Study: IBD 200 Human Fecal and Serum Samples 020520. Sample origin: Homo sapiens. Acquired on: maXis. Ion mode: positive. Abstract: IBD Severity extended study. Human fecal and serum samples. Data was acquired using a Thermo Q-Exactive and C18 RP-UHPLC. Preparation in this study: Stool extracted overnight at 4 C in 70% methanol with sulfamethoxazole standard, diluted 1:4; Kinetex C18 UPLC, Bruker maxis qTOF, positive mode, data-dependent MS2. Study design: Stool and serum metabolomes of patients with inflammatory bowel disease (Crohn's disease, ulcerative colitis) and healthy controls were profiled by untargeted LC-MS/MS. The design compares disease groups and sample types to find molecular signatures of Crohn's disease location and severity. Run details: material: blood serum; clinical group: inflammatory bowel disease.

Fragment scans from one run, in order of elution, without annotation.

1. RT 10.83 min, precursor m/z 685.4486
strong (>30%): 184.0736 425.2314 683.6151
medium (5-30%): 80.9470 251.0861 309.1430 329.1901 365.1948 381.1840 682.5984

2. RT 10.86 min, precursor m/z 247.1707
strong (>30%): 124.0861
medium (5-30%): 66.0335 83.0611 107.0608 148.0856 165.1184
weak (<5%): 59.0620 125.0894

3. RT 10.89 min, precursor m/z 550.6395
strong (>30%): 123.0389 177.0851 181.0949 193.0832 235.1321 245.1511 265.1085 298.3406 309.1326 357.1576 393.1585 547.3563

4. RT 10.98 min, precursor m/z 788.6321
strong (>30%): 184.0727
medium (5-30%): 164.0073 185.0762 786.5025
weak (<5%): 186.0792 411.2472 623.4971 639.5004 645.4827 646.4977 649.5232 743.4714 784.4368 786.6089

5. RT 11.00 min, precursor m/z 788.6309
strong (>30%): 184.0726
medium (5-30%): 185.0753 197.0848 639.5031 645.4811 728.5181 788.6191
weak (<5%): 123.0420 353.1920 541.3226 623.5021 649.5095 785.5656 786.4997

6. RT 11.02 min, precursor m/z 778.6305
strong (>30%): 184.0736
weak (<5%): 124.9976 181.0816 185.0789 185.1354 191.1317 197.0813 236.2357 385.2784 392.2996 639.4985 775.4562

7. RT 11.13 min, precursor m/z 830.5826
strong (>30%): 146.9824 647.5020 648.5087 771.4902 830.5702
medium (5-30%): 86.0973 184.0723 320.9998 515.2603 625.5206 649.4980 772.4995 773.4968 828.8927

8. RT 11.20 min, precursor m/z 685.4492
strong (>30%): 184.0708 191.0658 197.0805 289.0392 353.1966 397.1865 554.2750 683.3111 683.5470 683.6245

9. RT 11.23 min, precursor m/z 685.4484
strong (>30%): 685.4367

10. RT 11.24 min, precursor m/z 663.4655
strong (>30%): 495.2676 551.3286 607.3900
medium (5-30%): 283.0560 351.1742 439.1991 440.2002 496.2649 497.2716 552.3317 608.3997 661.3251 661.4410 663.4565

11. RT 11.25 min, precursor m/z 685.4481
strong (>30%): 685.4362

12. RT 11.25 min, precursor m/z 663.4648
strong (>30%): 495.2660 496.2709 551.3280 552.3297 607.3903
medium (5-30%): 383.1377 439.2015 440.2068 497.2781 553.3333 608.3939 609.3936
weak (<5%): 80.9483 197.0782

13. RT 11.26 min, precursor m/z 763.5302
strong (>30%): 101.0707
medium (5-30%): 102.1260 184.0731 323.1633 607.3911 623.5042 624.5220 666.3331 675.3281 763.5338

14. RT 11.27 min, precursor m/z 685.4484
strong (>30%): 685.4362

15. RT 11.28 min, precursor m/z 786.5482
strong (>30%): 122.0960 124.0872 184.0731 663.4544
medium (5-30%): 125.0921 185.0766 495.2690 496.2694 551.3262 552.3274 607.3890 608.3965 664.4560
weak (<5%): 783.5769

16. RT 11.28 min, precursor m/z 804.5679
strong (>30%): 184.0733 745.4783
medium (5-30%): 146.9801 185.0728 621.4833 622.4863 664.3195 685.4738 746.4822
weak (<5%): 86.0968 314.2716 490.2409 665.5071 666.5264

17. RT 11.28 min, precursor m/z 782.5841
strong (>30%): 124.0867 184.0729
medium (5-30%): 122.0968 551.3290 607.3897 663.4526 664.4606
weak (<5%): 123.0993 146.9809 185.0775 495.2601 608.3930 780.4521 780.5615

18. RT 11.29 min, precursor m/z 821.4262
strong (>30%): 685.4359 686.4365
medium (5-30%): 158.9629 184.0716 226.9483 382.1926 754.5457

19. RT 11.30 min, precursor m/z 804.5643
strong (>30%): 184.0724 621.4869
medium (5-30%): 146.9809 622.4846 685.4404 745.4791 746.4918
weak (<5%): 125.0001 185.0768 247.1626 265.1358 295.1540 619.4673 623.4927

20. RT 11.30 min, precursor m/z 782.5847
strong (>30%): 184.0730
medium (5-30%): 122.0962 124.0871 185.0750 551.3325 607.3924 663.4558 782.5790
weak (<5%): 116.1081 226.9555 293.1687 495.2663 779.4123 779.6039

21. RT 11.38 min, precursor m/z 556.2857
strong (>30%): 158.9653 181.0834 237.1117 251.1276 253.1426 339.1330 470.2727 553.2720

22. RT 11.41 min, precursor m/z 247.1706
strong (>30%): 124.0867 148.0868
medium (5-30%): 66.0352 107.0618 125.0907
weak (<5%): 108.0680 165.1114

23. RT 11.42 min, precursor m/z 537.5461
strong (>30%): 282.2782
medium (5-30%): 195.0995 237.1115 281.2956 283.2816 299.3056
weak (<5%): 90.9771 123.0442 181.0841 193.0827 253.1009 293.1301 300.3048 395.2382

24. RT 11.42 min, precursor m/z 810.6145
strong (>30%): 184.0733
medium (5-30%): 185.0728 808.5790
weak (<5%): 146.9823 181.0786 216.9202 226.9510 451.2290 627.5391 747.5070 751.5220 752.5288 754.4998 806.5481

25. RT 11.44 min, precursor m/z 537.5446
strong (>30%): 282.2780
medium (5-30%): 123.0401 281.2920 283.2826 299.3060
weak (<5%): 90.9783 132.9860 237.1124 251.1257 256.2648 263.1309 295.1466 324.1823 391.2119

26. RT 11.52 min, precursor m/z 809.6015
strong (>30%): 184.0721
medium (5-30%): 86.0961 146.9810 185.0747 622.4834 627.5475 746.4790 805.5519 806.5471
weak (<5%): 90.9763 605.5535 623.4940 751.5259 753.4948

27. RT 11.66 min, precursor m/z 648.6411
strong (>30%): 264.2674 265.2710
medium (5-30%): 137.0590 181.0863 200.1541 252.2712 282.2808 283.2806 293.1424 305.1386 630.6199 631.6187 645.5919 646.5979

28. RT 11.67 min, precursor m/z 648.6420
strong (>30%): 264.2690
medium (5-30%): 252.2673 265.2709 282.2806 323.1454 329.1598 630.6215 631.6358 645.6052
weak (<5%): 237.2260 283.2859 604.3643

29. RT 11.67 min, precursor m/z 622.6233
strong (>30%): 236.2366 264.2691 265.2682 477.9889 540.0037
medium (5-30%): 251.1243 252.2671 282.2828 295.1541 395.9724 455.9887 475.9902 558.0266 604.6158

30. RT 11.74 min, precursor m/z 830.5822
strong (>30%): 146.9814 647.5024 648.5009 769.4827 771.4978 772.4985 773.4976
medium (5-30%): 86.0967 123.0408 226.9492 625.5192 649.4996 827.7278 828.5699

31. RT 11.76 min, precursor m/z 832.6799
strong (>30%): 647.5012 771.4985 830.5690
medium (5-30%): 146.9828 226.9502 401.1934 625.5215 648.4982 772.4935 780.7434 809.1320 828.5588

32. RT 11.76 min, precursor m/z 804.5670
strong (>30%): 184.0727 621.4795 745.4827
medium (5-30%): 86.0979 146.9804 389.1912 489.2424 599.5087 618.4446 622.5067 670.6128 671.6306 746.4827

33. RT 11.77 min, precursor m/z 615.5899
strong (>30%): 158.9637 195.0969 235.1348 251.1321 309.1307 381.1864 613.3447

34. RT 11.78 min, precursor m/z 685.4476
strong (>30%): 80.9502 158.9611 216.9223 237.1085 251.1270 365.1995 425.2151 515.2521 683.3403 683.4272 683.6315

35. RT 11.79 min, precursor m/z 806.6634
strong (>30%): 184.0736 806.6535
medium (5-30%): 146.9808 185.0761 621.4956 622.4843 670.6079 745.4795 746.4805 804.5516
weak (<5%): 123.0431 599.5098 623.4910 751.5124

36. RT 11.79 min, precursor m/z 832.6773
strong (>30%): 647.4984 830.5641 832.6676
medium (5-30%): 146.9826 158.9642 625.5187 648.5034 771.4968 772.4875
weak (<5%): 137.0561 226.9519 253.0983

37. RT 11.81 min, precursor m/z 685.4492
strong (>30%): 251.1282 295.1517 311.1431 323.1454 385.1978 683.5864 683.6201

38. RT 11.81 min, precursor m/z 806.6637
strong (>30%): 184.0731 621.4810 804.5497
medium (5-30%): 90.9739 146.9815 226.9502 381.2042 599.5073 622.4861 627.5226 670.6175 745.4839 746.4832 751.5344

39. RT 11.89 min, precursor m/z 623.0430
strong (>30%): 540.0062
medium (5-30%): 229.9261 236.2424 264.2722 311.1548 351.1523 352.9465 353.9535 413.9801 415.9681 475.9879 477.9882 558.0126 619.4435

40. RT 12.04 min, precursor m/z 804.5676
strong (>30%): 184.0729 621.4855
medium (5-30%): 146.9814 599.5026 622.4896 745.4794 746.4797
weak (<5%): 86.0964 185.0772 439.2227 526.3273 600.5046 623.5054 747.4861

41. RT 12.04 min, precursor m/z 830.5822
strong (>30%): 146.9818 647.5033 771.4913 830.5702
medium (5-30%): 184.0712 626.5342 645.4867 648.4995 772.4986
weak (<5%): 625.5170 649.5080 652.5953 773.4866 828.5562

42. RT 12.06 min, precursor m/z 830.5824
strong (>30%): 146.9820 647.5028 648.5077 771.4957 772.4915
medium (5-30%): 86.0970 184.0721 226.9486 625.5185 645.4812 649.5039 769.4751 773.5120 828.5382

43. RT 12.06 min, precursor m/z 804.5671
strong (>30%): 184.0728
medium (5-30%): 146.9823 621.4854 622.4890 745.4764 746.4781
weak (<5%): 86.0971 185.0746 216.9270 313.2742 599.5009 623.4994 627.5309 747.4944

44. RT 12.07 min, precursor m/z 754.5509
strong (>30%): 146.9818 184.0734 571.4680 695.4626
medium (5-30%): 216.9209 226.9528 382.1740 389.3065 439.2324 549.4946 559.8204 572.4717 618.5130 696.4689

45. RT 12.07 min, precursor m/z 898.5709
strong (>30%): 830.5722 831.5652
medium (5-30%): 200.9500 647.4991 771.4974 772.5012 811.6030 830.9728 832.5668 833.5959 898.5607

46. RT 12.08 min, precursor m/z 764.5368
strong (>30%): 184.0725 623.5047 624.5063
medium (5-30%): 71.0855 164.0103 216.9184 226.9527 341.3051 603.5320 625.5101 627.5331 628.5417 643.5298 762.5059

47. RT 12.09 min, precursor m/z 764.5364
strong (>30%): 184.0731 623.5042 624.5050
medium (5-30%): 164.0065 313.2772 341.3034 441.2341 603.5324 625.5197 627.5346 628.5417 762.4987
weak (<5%): 95.0859 723.4988

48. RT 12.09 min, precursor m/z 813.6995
strong (>30%): 184.0729
medium (5-30%): 146.9815 185.0769 627.5330 751.5225 809.5864 810.5960 811.6045
weak (<5%): 86.0971 186.0768 605.5486 628.5397 671.5111 752.5248

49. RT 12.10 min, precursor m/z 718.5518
strong (>30%): 184.0719 577.5187 578.5193
medium (5-30%): 226.9534 239.2404 265.2573 359.2550 540.4745 579.5272 664.4877
weak (<5%): 64.9771 109.0980 308.2983 581.4970

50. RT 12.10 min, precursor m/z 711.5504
strong (>30%): 528.4733 529.4796 652.4682 653.4694 711.5403
medium (5-30%): 86.0961 146.9808 184.0715 200.9497 216.9187 643.5308 644.5318 654.4741
weak (<5%): 226.9496

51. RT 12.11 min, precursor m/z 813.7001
strong (>30%): 184.0732
medium (5-30%): 146.9801 185.0762 751.5248 810.5995 811.6024
weak (<5%): 86.0965 125.0000 186.0775 627.5358 628.5388 750.5734 752.5269 809.5915

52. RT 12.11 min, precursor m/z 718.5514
strong (>30%): 184.0728 577.5179 578.5197
medium (5-30%): 200.9537 226.9529 308.2951 359.2562 540.4768 579.5287 664.4610
weak (<5%): 95.0841 265.2538 282.2867 313.2713

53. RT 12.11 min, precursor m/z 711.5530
strong (>30%): 528.4721 529.4773 652.4689 653.4699
medium (5-30%): 146.9808 184.0728 200.9522 226.9554 243.9478 336.9344 530.4724 643.5276 644.5283 654.4615

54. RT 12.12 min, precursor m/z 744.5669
strong (>30%): 603.5363 604.5370
medium (5-30%): 164.0086 184.0729 200.9550 265.2540 336.9249 359.2538 361.2748 472.8939 578.5264 600.5041 605.5419 741.5159

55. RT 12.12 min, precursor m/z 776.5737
strong (>30%): 184.0725
medium (5-30%): 146.9827 385.2717 597.4823 711.5426 721.4779
weak (<5%): 86.0963 185.0730 226.9481 386.2773 528.4761 575.5122 652.4648 712.5532

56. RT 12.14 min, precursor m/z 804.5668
strong (>30%): 184.0728
medium (5-30%): 86.0969 146.9816 226.9504 621.4852 622.4890 745.4756 746.4823
weak (<5%): 185.0761 362.9267 599.5047 623.4900 747.4840 751.5261

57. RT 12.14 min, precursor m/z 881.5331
strong (>30%): 226.9527 283.0187 336.9264 404.9125 472.8980 621.4838 810.5973 811.5959
medium (5-30%): 362.9258 540.8854 608.8770 622.4913 751.5279 812.6023

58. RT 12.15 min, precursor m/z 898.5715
strong (>30%): 830.5662 831.5717
medium (5-30%): 146.9804 226.9523 336.9216 352.8960 362.9234 420.8850 430.9122 647.5049 771.4977 772.5033 832.5770 835.6650

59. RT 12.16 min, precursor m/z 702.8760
strong (>30%): 184.0735 226.9516
medium (5-30%): 90.9769 158.9642 294.9374 362.9258 430.9131
weak (<5%): 159.9646 185.0793 227.9538 363.9269 431.9228 498.9084

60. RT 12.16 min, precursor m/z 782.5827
strong (>30%): 184.0727 780.5547
medium (5-30%): 86.0965 146.9816 185.0755 575.5025 597.4858 598.4914 711.5432 721.4786 722.4801
weak (<5%): 226.9512 576.5072 723.4871
